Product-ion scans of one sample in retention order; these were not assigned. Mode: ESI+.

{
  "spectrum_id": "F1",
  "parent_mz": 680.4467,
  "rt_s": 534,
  "mzs": [337.102, 338.105, 365.133, 366.138, 367.136, 439.197, 495.265, 663.452, 664.461],
  "intensities": [68, 13, 100, 21, 6, 7, 5, 10, 5]
}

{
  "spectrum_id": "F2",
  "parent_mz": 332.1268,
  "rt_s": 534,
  "mzs": [105.032, 106.034, 107.968, 128.129, 149.057, 150.063, 151.062],
  "intensities": [26, 7, 6, 7, 100, 12, 11]
}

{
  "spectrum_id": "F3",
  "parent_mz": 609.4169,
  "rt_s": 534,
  "mzs": [115.108, 117.089, 173.153, 175.132, 231.189, 232.196, 233.172, 269.717, 289.236, 299.236, 301.214, 302.217, 367.282, 577.481, 589.486, 597.838, 597.952, 598.454, 598.953, 599.456, 599.949, 600.435, 600.928, 601.430, 605.168, 606.467, 606.969, 607.468],
  "intensities": [9, 7, 13, 9, 18, 6, 8, 11, 5, 6, 6, 5, 5, 9, 5, 8, 33, 35, 8, 15, 6, 13, 20, 5, 5, 89, 100, 47]
}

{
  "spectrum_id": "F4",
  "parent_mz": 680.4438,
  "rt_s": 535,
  "mzs": [251.047, 327.073, 337.103, 338.105, 365.134, 366.138, 367.138, 383.135, 439.200, 495.266, 663.452, 664.459],
  "intensities": [7, 4, 37, 11, 100, 25, 6, 9, 12, 6, 15, 8]
}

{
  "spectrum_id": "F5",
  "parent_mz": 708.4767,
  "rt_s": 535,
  "mzs": [327.077, 365.132, 366.136, 367.140, 383.145, 439.205, 440.210, 495.262, 663.452, 664.446],
  "intensities": [7, 100, 25, 12, 9, 10, 4, 7, 14, 4]
}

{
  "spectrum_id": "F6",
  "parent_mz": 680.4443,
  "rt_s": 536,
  "mzs": [337.104, 338.108, 365.133, 366.136, 367.143, 383.137, 439.199, 663.451, 664.451],
  "intensities": [45, 12, 100, 20, 6, 11, 5, 20, 13]
}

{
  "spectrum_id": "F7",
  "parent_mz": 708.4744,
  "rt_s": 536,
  "mzs": [243.937, 327.077, 365.134, 365.184, 366.139, 367.144, 383.137, 384.141, 439.202, 440.208, 495.265, 496.265, 663.446],
  "intensities": [5, 6, 100, 7, 30, 7, 15, 5, 13, 4, 7, 4, 18]
}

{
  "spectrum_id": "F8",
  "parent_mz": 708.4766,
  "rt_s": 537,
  "mzs": [327.077, 365.135, 366.136, 367.138, 383.139, 439.202, 495.271, 663.452, 664.455],
  "intensities": [4, 100, 30, 7, 6, 10, 5, 14, 6]
}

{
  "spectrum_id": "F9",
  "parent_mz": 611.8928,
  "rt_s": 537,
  "mzs": [115.108, 137.094, 214.046, 214.151, 243.171, 275.203, 277.079, 295.227, 296.199, 300.923, 301.233, 313.229, 337.104, 397.064, 425.373, 429.271, 485.336, 503.348, 565.556, 595.289, 599.964, 600.429, 601.430, 608.419, 608.487, 608.945, 609.445, 609.948],
  "intensities": [12, 5, 6, 7, 20, 6, 5, 11, 6, 5, 6, 6, 10, 5, 8, 6, 9, 7, 10, 6, 6, 10, 11, 9, 6, 100, 76, 49]
}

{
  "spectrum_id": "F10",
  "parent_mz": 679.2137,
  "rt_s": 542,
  "mzs": [337.103, 338.107, 365.134, 366.137, 663.452],
  "intensities": [46, 6, 100, 19, 8]
}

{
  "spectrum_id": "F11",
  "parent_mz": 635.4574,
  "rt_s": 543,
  "mzs": [115.110, 117.089, 140.075, 141.113, 157.126, 173.152, 233.072, 269.718, 272.191, 289.236, 298.736, 327.816, 335.663, 335.893, 336.965, 337.094, 353.069, 367.872, 420.769, 443.850, 469.894, 471.844, 577.437, 617.440, 618.461, 626.976, 627.470, 632.495],
  "intensities": [31, 84, 32, 40, 40, 53, 37, 37, 39, 32, 31, 34, 32, 35, 35, 40, 34, 35, 39, 37, 32, 37, 32, 32, 32, 100, 60, 74]
}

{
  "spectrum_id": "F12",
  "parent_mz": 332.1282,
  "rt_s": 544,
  "mzs": [105.031, 106.034, 149.057, 150.060, 154.055, 270.882, 282.206, 310.005, 330.214],
  "intensities": [47, 6, 100, 17, 6, 5, 4, 4, 5]
}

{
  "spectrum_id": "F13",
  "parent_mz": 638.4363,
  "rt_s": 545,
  "mzs": [99.077, 115.110, 129.090, 173.151, 175.144, 214.154, 229.143, 231.196, 234.181, 241.201, 272.191, 330.240, 365.134, 370.260, 384.285, 388.272, 543.374, 569.923, 626.970, 627.474, 629.448, 629.948, 630.945, 635.487, 635.989, 636.236, 636.490, 636.898],
  "intensities": [7, 9, 13, 29, 7, 7, 7, 11, 7, 7, 7, 7, 7, 7, 7, 8, 9, 7, 28, 17, 8, 9, 7, 100, 80, 10, 44, 7]
}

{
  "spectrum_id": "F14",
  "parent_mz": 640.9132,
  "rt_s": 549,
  "mzs": [118.094, 173.152, 185.129, 214.155, 243.173, 272.195, 284.180, 285.956, 307.246, 325.212, 365.136, 416.320, 448.317, 471.862, 475.852, 560.809, 629.450, 630.460, 631.402, 637.462, 637.499, 637.964, 638.091, 638.279, 638.467, 638.900, 638.967],
  "intensities": [7, 18, 6, 5, 6, 6, 5, 5, 6, 7, 7, 5, 5, 7, 6, 5, 13, 7, 5, 7, 5, 100, 5, 5, 87, 5, 36]
}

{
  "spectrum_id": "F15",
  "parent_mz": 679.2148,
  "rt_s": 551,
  "mzs": [337.102, 338.107, 365.133, 366.136],
  "intensities": [51, 18, 100, 29]
}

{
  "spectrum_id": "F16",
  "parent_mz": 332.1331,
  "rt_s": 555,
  "mzs": [105.031, 106.036, 149.058, 150.061, 151.067, 267.149, 315.275],
  "intensities": [22, 7, 100, 14, 8, 5, 4]
}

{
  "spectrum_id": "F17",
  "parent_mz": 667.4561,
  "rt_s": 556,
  "mzs": [95.087, 117.093, 137.105, 173.152, 174.156, 175.168, 232.205, 269.255, 270.225, 311.286, 323.146, 331.238, 349.235, 354.093, 357.769, 365.135, 389.255, 425.313, 427.304, 445.280, 655.974, 656.499, 658.470, 658.963, 664.419, 664.508, 665.012, 665.512],
  "intensities": [10, 9, 10, 26, 11, 10, 11, 9, 9, 10, 9, 9, 11, 11, 10, 16, 9, 11, 14, 16, 9, 10, 12, 14, 11, 100, 91, 44]
}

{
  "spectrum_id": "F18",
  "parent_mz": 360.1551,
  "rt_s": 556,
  "mzs": [105.032, 163.074, 164.078],
  "intensities": [29, 100, 11]
}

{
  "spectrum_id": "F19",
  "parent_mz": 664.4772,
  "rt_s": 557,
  "mzs": [115.109, 173.149, 175.128, 214.159, 231.194, 241.194, 258.118, 269.714, 311.218, 323.296, 327.762, 337.103, 354.082, 359.245, 365.131, 366.142, 385.794, 414.828, 485.341, 496.254, 563.378, 655.992, 656.497, 656.993, 657.184, 658.956, 661.471],
  "intensities": [35, 66, 39, 21, 22, 24, 21, 25, 24, 23, 21, 25, 23, 22, 77, 51, 21, 25, 25, 32, 35, 100, 90, 36, 23, 26, 24]
}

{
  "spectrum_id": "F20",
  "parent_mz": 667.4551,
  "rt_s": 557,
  "mzs": [115.111, 117.089, 141.110, 159.138, 173.151, 214.156, 235.186, 245.107, 249.204, 269.717, 270.232, 272.196, 311.209, 331.220, 365.134, 369.264, 527.403, 655.993, 656.494, 656.995, 658.474, 663.502, 664.040, 664.397, 664.509, 664.611, 665.007, 665.510],
  "intensities": [8, 18, 9, 8, 33, 8, 8, 9, 9, 19, 13, 9, 8, 8, 18, 8, 8, 44, 28, 15, 12, 10, 10, 11, 100, 8, 90, 83]
}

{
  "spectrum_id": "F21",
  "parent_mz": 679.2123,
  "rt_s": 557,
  "mzs": [337.102, 338.105, 365.134, 366.136, 367.144],
  "intensities": [40, 10, 100, 22, 5]
}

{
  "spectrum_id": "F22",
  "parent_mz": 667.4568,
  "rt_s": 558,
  "mzs": [115.075, 115.109, 117.088, 173.151, 174.157, 231.192, 289.235, 356.779, 430.284, 655.997, 656.496, 657.003, 664.510, 665.009, 665.510],
  "intensities": [4, 7, 11, 17, 5, 10, 5, 5, 4, 11, 8, 7, 100, 79, 33]
}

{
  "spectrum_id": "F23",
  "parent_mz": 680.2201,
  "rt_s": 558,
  "mzs": [337.102, 338.105, 365.132, 366.137, 367.136],
  "intensities": [57, 10, 100, 25, 7]
}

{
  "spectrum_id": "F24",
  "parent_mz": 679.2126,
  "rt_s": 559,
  "mzs": [337.103, 338.106, 365.134, 366.136],
  "intensities": [49, 11, 100, 26]
}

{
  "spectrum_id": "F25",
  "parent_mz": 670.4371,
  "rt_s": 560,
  "mzs": [117.086, 129.988, 173.152, 184.880, 243.171, 330.247, 369.257, 429.275, 455.839, 658.469, 658.969, 665.799, 666.985, 667.487, 667.989, 668.491, 668.633],
  "intensities": [6, 5, 8, 5, 6, 4, 5, 5, 4, 6, 10, 4, 85, 100, 69, 20, 5]
}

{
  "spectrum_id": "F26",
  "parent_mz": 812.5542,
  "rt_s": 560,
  "mzs": [115.111, 117.087, 141.110, 173.151, 174.156, 175.124, 185.132, 213.124, 227.131, 233.175, 259.199, 269.719, 284.274, 327.755, 347.176, 365.139, 417.176, 561.840, 590.423, 747.015, 768.507, 801.603, 805.139, 808.699, 808.996, 809.617, 810.116, 810.617],
  "intensities": [9, 10, 9, 25, 16, 8, 10, 9, 8, 11, 9, 10, 9, 9, 9, 14, 9, 9, 8, 10, 8, 10, 8, 10, 8, 44, 100, 30]
}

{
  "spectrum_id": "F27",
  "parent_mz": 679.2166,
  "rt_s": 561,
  "mzs": [337.103, 338.105, 365.134, 366.137, 367.140],
  "intensities": [54, 14, 100, 24, 5]
}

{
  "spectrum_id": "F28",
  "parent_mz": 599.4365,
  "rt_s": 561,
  "mzs": [123.083, 125.091, 133.084, 145.106, 161.073, 167.102, 171.121, 175.134, 185.093, 188.998, 192.941, 195.099, 213.159, 226.954, 228.975, 243.939, 278.179, 295.188, 297.191, 337.098, 365.132, 367.270, 370.968, 411.360, 412.363, 414.371, 429.802, 596.488],
  "intensities": [6, 6, 6, 7, 6, 6, 6, 8, 6, 7, 10, 7, 6, 11, 6, 7, 7, 15, 9, 6, 20, 6, 6, 100, 40, 7, 7, 8]
}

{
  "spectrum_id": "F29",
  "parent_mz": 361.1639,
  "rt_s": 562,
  "mzs": [105.031, 106.036, 107.966, 163.074, 164.078],
  "intensities": [35, 4, 6, 100, 17]
}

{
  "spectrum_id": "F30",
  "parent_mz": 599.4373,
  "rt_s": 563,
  "mzs": [91.054, 135.004, 135.115, 142.939, 148.117, 161.080, 163.141, 168.117, 178.096, 202.130, 233.069, 260.929, 268.160, 281.231, 295.188, 297.189, 300.185, 309.044, 325.201, 332.857, 350.135, 365.136, 411.361, 412.361, 413.367, 422.856, 441.316, 493.897],
  "intensities": [7, 7, 9, 7, 8, 9, 7, 9, 7, 7, 8, 8, 7, 7, 22, 9, 7, 7, 7, 8, 10, 11, 100, 22, 10, 9, 8, 8]
}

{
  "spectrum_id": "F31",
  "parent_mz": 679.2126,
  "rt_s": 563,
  "mzs": [337.102, 338.103, 365.134, 366.137],
  "intensities": [63, 12, 100, 20]
}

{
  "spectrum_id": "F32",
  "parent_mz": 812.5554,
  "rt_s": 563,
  "mzs": [115.112, 117.085, 173.152, 175.134, 192.935, 215.152, 231.191, 233.075, 243.944, 257.151, 281.241, 283.258, 298.891, 315.861, 365.128, 366.136, 370.248, 401.219, 577.208, 643.433, 808.703, 809.613, 810.117, 810.621, 810.714, 811.051],
  "intensities": [15, 13, 20, 9, 9, 8, 19, 11, 10, 8, 9, 8, 10, 7, 9, 8, 8, 10, 9, 9, 11, 100, 87, 57, 10, 9]
}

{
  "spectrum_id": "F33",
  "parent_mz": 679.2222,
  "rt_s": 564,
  "mzs": [337.103, 338.105, 365.134, 366.137, 367.139],
  "intensities": [48, 9, 100, 19, 5]
}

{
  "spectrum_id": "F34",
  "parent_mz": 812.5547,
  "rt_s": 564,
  "mzs": [115.111, 133.087, 145.125, 173.150, 217.076, 225.875, 227.131, 247.189, 261.226, 277.930, 283.261, 284.263, 365.142, 366.144, 369.251, 472.838, 497.265, 504.353, 793.179, 801.112, 801.640, 802.082, 808.522, 809.037, 809.302, 809.617, 810.113, 810.619],
  "intensities": [17, 11, 11, 35, 10, 10, 9, 10, 9, 10, 18, 11, 23, 11, 23, 10, 10, 10, 10, 10, 15, 10, 10, 10, 11, 64, 100, 53]
}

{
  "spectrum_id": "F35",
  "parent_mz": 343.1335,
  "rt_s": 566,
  "mzs": [105.032, 106.040, 107.048, 120.968, 141.113, 145.096, 161.090, 162.905, 163.074, 163.100, 164.078, 258.827, 270.163, 295.245, 301.174, 325.222, 341.218],
  "intensities": [37, 5, 5, 7, 5, 5, 5, 4, 100, 5, 18, 4, 5, 5, 4, 4, 4]
}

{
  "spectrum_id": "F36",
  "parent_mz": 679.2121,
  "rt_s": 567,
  "mzs": [337.103, 338.108, 365.133, 366.137],
  "intensities": [46, 11, 100, 20]
}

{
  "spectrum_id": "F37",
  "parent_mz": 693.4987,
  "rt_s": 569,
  "mzs": [117.089, 123.940, 173.153, 174.154, 175.129, 231.193, 252.122, 255.232, 291.207, 315.137, 336.757, 337.101, 351.132, 365.134, 371.228, 377.232, 381.105, 427.316, 429.282, 647.777, 685.021, 685.528, 686.036, 690.817, 691.190, 691.515, 691.869],
  "intensities": [100, 43, 90, 43, 71, 67, 41, 48, 41, 43, 40, 55, 57, 91, 41, 43, 50, 40, 55, 53, 98, 72, 45, 41, 47, 43, 41]
}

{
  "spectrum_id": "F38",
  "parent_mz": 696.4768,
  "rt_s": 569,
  "mzs": [117.089, 173.152, 192.951, 245.188, 255.235, 309.274, 337.105, 337.133, 354.082, 354.834, 395.358, 417.789, 429.281, 685.018, 685.516, 686.521, 687.508, 692.239, 692.882, 693.026, 693.077, 693.463, 693.529, 694.029, 694.198, 694.529],
  "intensities": [9, 12, 7, 7, 7, 9, 11, 8, 7, 7, 8, 7, 9, 10, 8, 12, 11, 8, 7, 8, 9, 8, 100, 67, 11, 57]
}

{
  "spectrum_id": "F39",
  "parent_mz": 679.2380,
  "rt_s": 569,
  "mzs": [337.104, 338.106, 365.134, 366.138],
  "intensities": [61, 12, 100, 25]
}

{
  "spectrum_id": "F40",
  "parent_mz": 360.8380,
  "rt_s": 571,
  "mzs": [105.032, 106.035, 107.965, 163.073, 164.077, 192.939, 226.952, 343.151],
  "intensities": [35, 6, 4, 100, 18, 5, 5, 10]
}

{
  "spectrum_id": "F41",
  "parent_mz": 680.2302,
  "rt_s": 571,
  "mzs": [337.102, 338.104, 339.109, 365.133, 366.137, 367.138],
  "intensities": [55, 13, 4, 100, 29, 5]
}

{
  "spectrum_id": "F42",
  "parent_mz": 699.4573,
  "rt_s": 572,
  "mzs": [115.108, 116.121, 117.091, 118.090, 163.072, 173.154, 201.089, 231.201, 272.196, 291.220, 301.216, 309.272, 337.100, 347.280, 359.256, 369.259, 430.284, 448.676, 617.297, 641.855, 687.493, 696.007, 696.507, 696.827, 697.008, 697.139, 697.511],
  "intensities": [7, 6, 5, 5, 5, 7, 5, 5, 5, 7, 9, 8, 9, 5, 5, 6, 8, 5, 5, 5, 5, 75, 100, 7, 55, 5, 12]
}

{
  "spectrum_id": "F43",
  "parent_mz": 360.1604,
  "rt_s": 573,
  "mzs": [105.031, 106.036, 107.964, 163.073, 164.076],
  "intensities": [29, 5, 5, 100, 13]
}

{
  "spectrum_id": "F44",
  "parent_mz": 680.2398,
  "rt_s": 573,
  "mzs": [337.103, 338.106, 365.134, 366.138, 367.137],
  "intensities": [58, 11, 100, 24, 7]
}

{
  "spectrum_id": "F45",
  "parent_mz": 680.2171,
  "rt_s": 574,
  "mzs": [337.102, 338.107, 365.134, 366.138, 367.140],
  "intensities": [58, 11, 100, 21, 9]
}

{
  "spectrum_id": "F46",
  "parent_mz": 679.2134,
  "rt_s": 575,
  "mzs": [337.102, 338.108, 365.134, 366.138, 367.139],
  "intensities": [58, 10, 100, 19, 4]
}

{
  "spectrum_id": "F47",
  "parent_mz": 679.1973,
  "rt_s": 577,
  "mzs": [337.102, 338.105, 365.134, 366.138],
  "intensities": [56, 8, 100, 29]
}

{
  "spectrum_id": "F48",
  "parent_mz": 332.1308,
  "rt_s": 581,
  "mzs": [98.000, 105.032, 106.037, 107.963, 120.911, 129.049, 149.057, 150.060, 184.891, 190.134, 209.121, 265.889, 280.155, 289.138, 295.201, 330.211],
  "intensities": [5, 24, 6, 11, 5, 4, 100, 10, 5, 5, 5, 5, 5, 5, 5, 5]
}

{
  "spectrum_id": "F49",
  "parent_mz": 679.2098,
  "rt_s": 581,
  "mzs": [337.103, 338.106, 365.134, 366.137],
  "intensities": [55, 10, 100, 17]
}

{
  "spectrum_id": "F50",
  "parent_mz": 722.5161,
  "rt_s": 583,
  "mzs": [107.966, 117.090, 141.115, 157.122, 173.150, 272.196, 283.259, 299.734, 337.102, 365.124, 366.147, 381.107, 382.121, 404.743, 456.688, 464.569, 486.357, 563.384, 643.897, 657.142, 714.037, 716.533, 717.010, 719.483, 720.205, 720.539, 720.636, 720.802],
  "intensities": [44, 46, 44, 78, 78, 50, 59, 43, 61, 67, 65, 100, 43, 41, 43, 50, 41, 44, 44, 46, 67, 67, 41, 65, 43, 41, 59, 43]
}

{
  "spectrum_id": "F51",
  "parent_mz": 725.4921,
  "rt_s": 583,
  "mzs": [115.111, 117.092, 173.158, 175.133, 233.172, 298.734, 323.303, 337.101, 338.102, 347.283, 354.854, 357.276, 381.108, 485.354, 538.418, 543.371, 575.881, 619.443, 714.035, 714.567, 721.315, 721.870, 722.315, 722.549, 723.055, 723.330, 723.552, 723.858],
  "intensities": [15, 15, 20, 8, 14, 9, 8, 30, 9, 9, 8, 9, 18, 8, 8, 9, 8, 9, 14, 8, 10, 17, 25, 100, 52, 9, 43, 10]
}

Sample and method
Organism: Homo sapiens
MS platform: maXis
Study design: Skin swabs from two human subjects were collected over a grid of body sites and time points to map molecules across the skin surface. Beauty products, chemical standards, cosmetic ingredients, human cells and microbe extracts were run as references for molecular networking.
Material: skin swab
Dataset: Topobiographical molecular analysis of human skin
